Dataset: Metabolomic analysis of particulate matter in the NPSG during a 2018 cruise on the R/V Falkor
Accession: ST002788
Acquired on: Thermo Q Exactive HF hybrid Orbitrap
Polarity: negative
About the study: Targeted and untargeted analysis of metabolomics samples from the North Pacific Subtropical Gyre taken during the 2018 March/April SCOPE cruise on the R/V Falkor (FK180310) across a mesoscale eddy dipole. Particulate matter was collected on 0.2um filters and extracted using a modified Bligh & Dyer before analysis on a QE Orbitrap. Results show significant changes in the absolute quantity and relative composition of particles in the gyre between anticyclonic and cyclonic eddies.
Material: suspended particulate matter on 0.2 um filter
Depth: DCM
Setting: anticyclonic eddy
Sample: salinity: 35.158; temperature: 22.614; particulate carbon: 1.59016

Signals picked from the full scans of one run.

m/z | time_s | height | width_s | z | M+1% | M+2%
60.016 | 997 | 1.2e5 | 6 | - | - | -
72.008 | 997 | 1.1e5 | 16 | - | - | -
122.035 | 998 | 6.0e5 | 14 | - | - | -
66.009 | 998 | 5.0e5 | 17 | - | - | -
60.979 | 998 | 1.6e5 | 8 | - | - | -
140.046 | 998 | 1.5e5 | 19 | - | - | -
166.061 | 998 | 1.4e5 | 19 | - | - | -
69.008 | 998 | 1.2e5 | 9 | - | - | -
134.960 | 998 | 1.2e5 | 34 | - | - | -
96.976 | 998 | 8.4e4 | 6 | - | - | -
60.869 | 999 | 4.6e5 | 4 | - | - | -
118.040 | 1001 | 6.8e5 | 4 | - | - | -
157.051 | 1001 | 6.4e5 | 4 | - | - | -
130.040 | 1001 | 6.4e5 | 6 | - | - | -
90.009 | 1001 | 4.7e5 | 5 | - | - | -
93.008 | 1001 | 3.0e5 | 5 | - | - | -
147.067 | 1001 | 2.9e5 | 14 | - | - | -
61.027 | 1001 | 2.8e5 | 37 | - | - | -
198.078 | 1001 | 2.5e5 | 7 | - | - | -
135.055 | 1001 | 1.3e5 | 16 | - | - | -
94.963 | 1001 | 1.3e5 | 27 | - | - | -
150.030 | 1001 | 1.2e5 | 23 | - | - | -
80.011 | 1003 | 1.2e5 | 23 | - | - | -
194.930 | 1004 | 9.3e4 | 16 | - | - | -
206.952 | 1005 | 2.8e5 | 148 | - | - | -
60.869 | 1006 | 5.6e5 | 6 | - | - | -
60.974 | 1006 | 1.8e5 | 55 | - | - | -
61.009 | 1006 | 1.8e5 | 27 | - | - | -
84.989 | 1006 | 1.3e5 | 34 | - | - | -
117.003 | 1006 | 1.3e5 | 39 | - | - | -
60.957 | 1006 | 2.7e5 | 22 | - | - | -
331.000 | 1006 | 1.5e5 | 44 | - | - | -
103.039 | 1006 | 1.3e5 | 50 | - | - | -
112.998 | 1006 | 1.2e5 | 40 | - | - | -
94.029 | 1006 | 1.1e5 | 30 | - | - | -
280.983 | 1006 | 9.3e4 | 18 | - | - | -
173.104 | 1007 | 1.7e5 | 12 | - | - | -
61.009 | 1007 | 1.5e5 | 27 | - | - | -
138.019 | 1008 | 1.0e5 | 9 | - | - | -
118.941 | 1008 | 9.5e4 | 11 | - | - | -
